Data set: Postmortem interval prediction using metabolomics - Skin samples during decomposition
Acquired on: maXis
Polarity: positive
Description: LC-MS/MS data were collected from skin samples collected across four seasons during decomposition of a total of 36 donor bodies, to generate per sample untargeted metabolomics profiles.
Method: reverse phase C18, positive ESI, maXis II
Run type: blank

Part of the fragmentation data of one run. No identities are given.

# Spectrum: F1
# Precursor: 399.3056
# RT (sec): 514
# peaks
(95.088 | 194)
(147.114 | 184)
(149.138 | 163)
(233.079 | 159)
(233.228 | 223)
(261.108 | 127)
(273.243 | 173)
(299.122 | 205)
(337.107 | 265)
(379.320 | 191)
(399.309 | 1000)

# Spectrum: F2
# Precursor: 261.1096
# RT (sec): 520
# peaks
(227.038 | 58)
(261.110 | 1000)

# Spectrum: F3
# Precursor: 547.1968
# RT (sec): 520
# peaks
(165.119 | 94)
(233.048 | 81)
(233.071 | 275)
(234.073 | 55)
(235.122 | 96)
(336.234 | 92)
(337.050 | 118)
(337.109 | 1000)
(338.039 | 61)
(338.109 | 364)
(338.982 | 87)
(339.127 | 70)
(340.070 | 96)
(369.348 | 50)

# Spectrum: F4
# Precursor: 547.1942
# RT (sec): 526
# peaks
(181.071 | 108)
(233.084 | 197)
(234.095 | 78)
(261.121 | 93)
(323.132 | 76)
(337.108 | 1000)
(337.396 | 70)
(338.102 | 294)
(339.090 | 148)
(339.118 | 118)
(344.774 | 146)
(349.238 | 112)
(365.078 | 49)
(545.482 | 102)

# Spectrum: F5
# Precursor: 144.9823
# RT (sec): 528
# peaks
(103.960 | 214)
(121.967 | 1000)
(123.968 | 40)

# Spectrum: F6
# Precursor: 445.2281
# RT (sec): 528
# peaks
(130.064 | 676)
(149.026 | 714)
(159.121 | 571)
(177.026 | 676)
(179.008 | 546)
(211.169 | 662)
(233.084 | 1000)
(259.034 | 727)
(291.201 | 520)
(333.104 | 468)
(343.228 | 507)
(401.332 | 585)
(443.301 | 507)
(443.343 | 624)

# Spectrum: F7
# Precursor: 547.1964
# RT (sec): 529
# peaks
(103.077 | 131)
(194.023 | 117)
(233.047 | 107)
(233.083 | 315)
(234.069 | 115)
(243.107 | 88)
(293.186 | 96)
(336.394 | 99)
(337.062 | 291)
(337.104 | 1000)
(338.083 | 203)
(339.108 | 173)
(341.063 | 104)
(545.390 | 144)

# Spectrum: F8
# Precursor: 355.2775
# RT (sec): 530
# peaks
(120.948 | 750)
(162.106 | 875)
(222.048 | 1000)
(353.096 | 656)

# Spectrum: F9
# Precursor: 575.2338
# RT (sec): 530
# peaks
(234.134 | 125)
(260.089 | 114)
(261.060 | 131)
(261.110 | 282)
(262.113 | 149)
(287.211 | 108)
(337.024 | 157)
(337.074 | 125)
(337.108 | 986)
(338.103 | 171)
(365.137 | 1000)
(366.131 | 227)
(367.153 | 184)
(460.165 | 131)

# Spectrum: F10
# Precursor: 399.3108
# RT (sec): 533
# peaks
(109.099 | 83)
(127.131 | 92)
(163.155 | 120)
(190.904 | 80)
(199.056 | 73)
(236.251 | 66)
(325.273 | 64)
(337.103 | 70)
(381.277 | 62)
(397.017 | 62)
(397.254 | 103)
(397.363 | 108)
(397.392 | 61)
(399.309 | 1000)

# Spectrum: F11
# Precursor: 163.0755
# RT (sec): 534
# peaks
(162.106 | 254)
(162.908 | 191)
(162.979 | 94)
(163.040 | 195)
(163.085 | 1000)

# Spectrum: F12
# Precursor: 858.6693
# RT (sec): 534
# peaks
(117.092 | 71)
(175.135 | 84)
(233.165 | 67)
(239.182 | 65)
(283.029 | 58)
(309.284 | 75)
(313.214 | 63)
(337.058 | 71)
(337.110 | 89)
(545.419 | 64)
(657.552 | 57)
(677.467 | 57)
(855.532 | 81)
(858.668 | 1000)

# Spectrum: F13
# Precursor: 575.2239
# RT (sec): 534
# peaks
(261.105 | 432)
(262.086 | 83)
(262.242 | 96)
(335.988 | 96)
(337.101 | 1000)
(338.111 | 161)
(365.037 | 81)
(365.090 | 147)
(365.133 | 723)
(366.141 | 293)
(398.151 | 96)
(445.301 | 106)
(546.368 | 112)
(572.221 | 112)

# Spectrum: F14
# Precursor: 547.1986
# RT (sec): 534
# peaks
(149.131 | 88)
(205.886 | 88)
(233.076 | 329)
(283.255 | 116)
(312.223 | 118)
(336.961 | 107)
(337.106 | 1000)
(337.178 | 58)
(338.029 | 104)
(338.050 | 102)
(338.108 | 211)
(365.149 | 88)
(527.416 | 63)
(545.099 | 58)

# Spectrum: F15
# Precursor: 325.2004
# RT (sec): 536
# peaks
(166.133 | 109)
(212.008 | 91)
(263.138 | 236)
(279.907 | 127)
(281.054 | 73)
(284.078 | 127)
(323.183 | 95)
(323.281 | 146)
(325.198 | 1000)

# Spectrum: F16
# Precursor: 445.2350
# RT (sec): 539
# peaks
(233.063 | 140)
(254.146 | 138)
(260.044 | 112)
(315.100 | 115)
(317.108 | 107)
(328.198 | 122)
(333.101 | 166)
(334.089 | 166)
(343.089 | 122)
(343.180 | 148)
(407.337 | 97)
(443.340 | 296)
(443.374 | 97)
(445.237 | 1000)

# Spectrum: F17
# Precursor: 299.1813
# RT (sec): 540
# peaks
(109.106 | 260)
(127.116 | 1000)
(149.063 | 818)
(235.889 | 532)
(279.220 | 532)
(280.215 | 299)
(281.129 | 649)

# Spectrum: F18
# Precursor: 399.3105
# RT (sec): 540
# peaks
(82.948 | 203)
(208.907 | 86)
(225.109 | 141)
(259.236 | 183)
(337.093 | 131)
(338.102 | 38)
(339.118 | 169)
(341.143 | 90)
(341.209 | 52)
(397.397 | 135)
(399.313 | 1000)

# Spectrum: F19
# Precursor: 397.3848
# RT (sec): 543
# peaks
(97.109 | 646)
(123.121 | 567)
(133.104 | 480)
(148.123 | 527)
(149.127 | 480)
(163.148 | 449)
(180.178 | 472)
(215.178 | 449)
(261.113 | 527)
(337.105 | 1000)
(338.116 | 866)
(394.336 | 599)
(395.334 | 559)
(397.381 | 599)

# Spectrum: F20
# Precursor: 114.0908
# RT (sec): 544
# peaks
(102.154 | 35)
(114.091 | 1000)

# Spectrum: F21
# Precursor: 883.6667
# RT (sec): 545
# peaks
(124.090 | 600)
(177.117 | 620)
(275.201 | 860)
(309.270 | 770)
(365.130 | 810)
(387.217 | 730)
(414.341 | 600)
(599.427 | 650)
(657.356 | 610)
(860.919 | 800)
(879.735 | 1000)
(880.663 | 610)
(880.711 | 710)
(881.661 | 900)

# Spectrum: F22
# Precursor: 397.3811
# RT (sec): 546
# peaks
(111.112 | 221)
(117.078 | 218)
(121.100 | 248)
(125.133 | 244)
(161.126 | 366)
(203.190 | 218)
(213.168 | 214)
(215.178 | 218)
(243.209 | 252)
(315.276 | 218)
(315.304 | 275)
(337.096 | 408)
(375.978 | 271)
(397.377 | 1000)

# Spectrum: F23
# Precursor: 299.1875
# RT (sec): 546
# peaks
(96.097 | 494)
(109.105 | 1000)
(179.124 | 671)
(253.191 | 658)
(256.242 | 532)
(279.184 | 620)
(297.111 | 582)

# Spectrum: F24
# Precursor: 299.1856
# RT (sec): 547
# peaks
(183.140 | 143)
(232.079 | 111)
(279.246 | 103)
(299.189 | 1000)

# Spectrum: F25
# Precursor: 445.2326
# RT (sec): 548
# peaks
(217.092 | 1000)
(231.042 | 308)
(260.039 | 731)
(271.151 | 904)
(296.198 | 865)
(333.111 | 712)
(347.722 | 385)
(357.185 | 788)
(389.160 | 481)
(443.234 | 808)
(443.301 | 962)
(443.332 | 769)

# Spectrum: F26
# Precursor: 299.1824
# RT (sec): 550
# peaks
(153.132 | 1000)
(164.802 | 247)
(250.227 | 151)
(280.242 | 835)

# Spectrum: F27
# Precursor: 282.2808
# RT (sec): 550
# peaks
(109.107 | 899)
(139.149 | 1000)
(174.009 | 435)
(179.172 | 826)
(200.101 | 594)
(247.227 | 174)
(247.254 | 188)

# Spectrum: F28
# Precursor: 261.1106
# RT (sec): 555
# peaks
(168.387 | 29)
(261.111 | 1000)

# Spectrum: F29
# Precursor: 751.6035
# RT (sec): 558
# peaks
(93.065 | 63)
(117.092 | 80)
(133.086 | 53)
(175.132 | 53)
(283.265 | 119)
(311.306 | 102)
(337.105 | 80)
(469.347 | 66)
(736.998 | 54)
(748.620 | 58)
(749.445 | 70)
(749.622 | 108)
(749.657 | 90)
(751.612 | 1000)

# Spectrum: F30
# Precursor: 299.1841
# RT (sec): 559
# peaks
(113.100 | 205)
(141.085 | 126)
(162.984 | 170)
(171.144 | 161)
(183.106 | 221)
(270.722 | 60)
(283.189 | 54)
(299.181 | 1000)

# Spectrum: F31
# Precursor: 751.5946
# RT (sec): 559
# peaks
(157.128 | 359)
(175.131 | 613)
(267.138 | 382)
(283.259 | 1000)
(284.261 | 578)
(309.255 | 324)
(337.103 | 613)
(383.144 | 335)
(421.390 | 370)
(437.190 | 370)
(465.317 | 382)
(485.845 | 376)
(711.957 | 376)
(749.556 | 728)

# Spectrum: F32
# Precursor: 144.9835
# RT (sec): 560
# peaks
(103.958 | 182)
(121.965 | 1000)
(123.969 | 58)
(126.914 | 31)
(128.076 | 99)
(131.952 | 38)
(132.980 | 66)
(144.980 | 874)

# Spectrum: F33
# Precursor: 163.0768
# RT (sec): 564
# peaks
(124.088 | 259)
(163.074 | 1000)

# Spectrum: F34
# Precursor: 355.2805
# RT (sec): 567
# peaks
(286.985 | 89)
(353.132 | 27)
(353.235 | 89)
(355.276 | 1000)

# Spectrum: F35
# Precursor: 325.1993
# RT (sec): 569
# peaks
(243.853 | 300)
(261.892 | 226)
(265.103 | 209)
(293.210 | 109)
(323.188 | 222)
(325.202 | 1000)

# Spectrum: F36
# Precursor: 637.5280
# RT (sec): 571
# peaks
(157.093 | 27)
(177.124 | 38)
(207.076 | 30)
(261.216 | 33)
(309.264 | 29)
(325.209 | 33)
(326.208 | 31)
(337.090 | 44)
(343.205 | 38)
(621.360 | 28)
(634.593 | 52)
(635.493 | 49)
(635.524 | 30)
(637.536 | 1000)

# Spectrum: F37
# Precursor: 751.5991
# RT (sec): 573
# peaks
(175.142 | 18)
(216.130 | 20)
(309.277 | 23)
(310.280 | 24)
(407.251 | 13)
(448.174 | 16)
(465.353 | 15)
(732.659 | 13)
(747.642 | 14)
(748.636 | 20)
(748.686 | 33)
(749.529 | 16)
(749.616 | 25)
(751.601 | 1000)

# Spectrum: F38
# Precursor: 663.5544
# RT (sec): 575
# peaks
(283.245 | 74)
(283.274 | 48)
(284.242 | 43)
(302.168 | 43)
(309.280 | 57)
(312.269 | 59)
(322.987 | 43)
(371.252 | 44)
(383.116 | 57)
(409.309 | 48)
(439.208 | 46)
(476.261 | 56)
(660.596 | 45)
(663.553 | 1000)

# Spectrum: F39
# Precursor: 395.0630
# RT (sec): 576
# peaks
(80.950 | 102)
(145.093 | 47)
(147.124 | 216)
(196.111 | 96)
(204.186 | 99)
(214.167 | 204)
(227.026 | 105)
(241.200 | 120)
(247.094 | 146)
(337.100 | 1000)
(338.060 | 131)
(338.113 | 134)
(340.168 | 61)
(349.098 | 70)

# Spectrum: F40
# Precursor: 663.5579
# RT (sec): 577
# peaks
(206.198 | 66)
(243.162 | 99)
(247.181 | 50)
(283.267 | 198)
(284.267 | 114)
(351.174 | 63)
(352.218 | 91)
(439.389 | 61)
(495.229 | 53)
(550.985 | 75)
(551.355 | 74)
(661.495 | 67)
(661.550 | 74)
(663.552 | 1000)

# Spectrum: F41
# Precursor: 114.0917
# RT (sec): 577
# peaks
(97.069 | 49)
(114.092 | 1000)

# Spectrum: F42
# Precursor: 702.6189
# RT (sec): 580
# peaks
(133.071 | 57)
(177.091 | 77)
(233.184 | 56)
(283.261 | 326)
(309.282 | 1000)
(310.279 | 257)
(311.294 | 173)
(365.137 | 176)
(422.347 | 66)
(661.572 | 57)
(679.485 | 61)
(685.615 | 65)
(699.516 | 65)
(702.623 | 357)

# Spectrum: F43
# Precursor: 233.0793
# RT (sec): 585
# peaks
(214.086 | 65)
(233.081 | 1000)

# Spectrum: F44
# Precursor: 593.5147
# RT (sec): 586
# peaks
(277.201 | 591)
(279.066 | 727)
(283.256 | 727)
(296.158 | 651)
(298.072 | 636)
(337.068 | 666)
(365.145 | 833)
(484.267 | 606)
(514.838 | 485)
(569.907 | 439)
(575.530 | 500)
(584.413 | 788)
(590.542 | 954)
(591.470 | 1000)

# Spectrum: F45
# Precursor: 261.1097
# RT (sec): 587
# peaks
(175.000 | 68)
(202.135 | 115)
(238.873 | 50)
(261.107 | 1000)

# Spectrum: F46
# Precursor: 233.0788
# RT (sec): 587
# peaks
(233.080 | 1000)
(233.146 | 82)

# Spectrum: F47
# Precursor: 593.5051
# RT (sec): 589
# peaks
(252.014 | 50)
(258.888 | 32)
(277.155 | 47)
(280.969 | 29)
(282.131 | 40)
(285.269 | 23)
(337.137 | 27)
(365.143 | 27)
(401.680 | 31)
(402.761 | 32)
(537.363 | 28)
(590.961 | 38)
(591.479 | 96)
(593.512 | 1000)

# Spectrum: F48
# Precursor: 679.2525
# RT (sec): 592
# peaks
(243.100 | 24)
(283.244 | 27)
(283.272 | 39)
(337.105 | 536)
(338.063 | 30)
(338.111 | 99)
(364.993 | 28)
(365.136 | 1000)
(366.142 | 230)
(367.151 | 26)

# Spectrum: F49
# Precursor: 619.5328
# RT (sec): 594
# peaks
(99.086 | 63)
(117.097 | 67)
(119.098 | 65)
(261.094 | 48)
(269.079 | 58)
(283.239 | 51)
(284.225 | 57)
(309.066 | 56)
(337.120 | 63)
(341.190 | 75)
(365.140 | 86)
(505.301 | 53)
(616.520 | 55)
(619.524 | 1000)

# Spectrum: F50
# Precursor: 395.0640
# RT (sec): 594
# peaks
(135.121 | 125)
(147.125 | 130)
(189.010 | 144)
(193.198 | 157)
(249.094 | 160)
(261.097 | 61)
(284.919 | 112)
(302.301 | 104)
(337.033 | 199)
(337.099 | 1000)
(338.090 | 88)
(348.984 | 162)
(393.217 | 173)
(393.309 | 117)

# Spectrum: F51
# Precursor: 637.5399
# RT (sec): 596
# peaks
(90.980 | 211)
(158.963 | 161)
(226.950 | 1000)
(302.188 | 85)
(325.206 | 129)
(362.921 | 567)
(364.942 | 94)
(430.840 | 73)
(430.894 | 220)
(430.923 | 425)
(437.162 | 61)
(500.897 | 100)
(546.304 | 76)
(637.534 | 993)

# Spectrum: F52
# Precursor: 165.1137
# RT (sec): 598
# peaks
(84.959 | 333)
(107.061 | 134)
(118.945 | 139)
(123.093 | 139)
(124.086 | 43)
(125.988 | 342)
(133.947 | 112)
(144.000 | 170)
(153.984 | 65)
(161.993 | 86)
(162.014 | 177)
(165.116 | 1000)

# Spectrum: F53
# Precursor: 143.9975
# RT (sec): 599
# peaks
(84.957 | 265)
(92.947 | 483)
(103.959 | 235)
(104.009 | 222)
(115.959 | 205)
(117.970 | 291)
(120.984 | 132)
(121.968 | 1000)
(125.985 | 184)
(127.961 | 278)
(131.962 | 419)
(131.978 | 214)
(132.974 | 376)
(133.977 | 692)
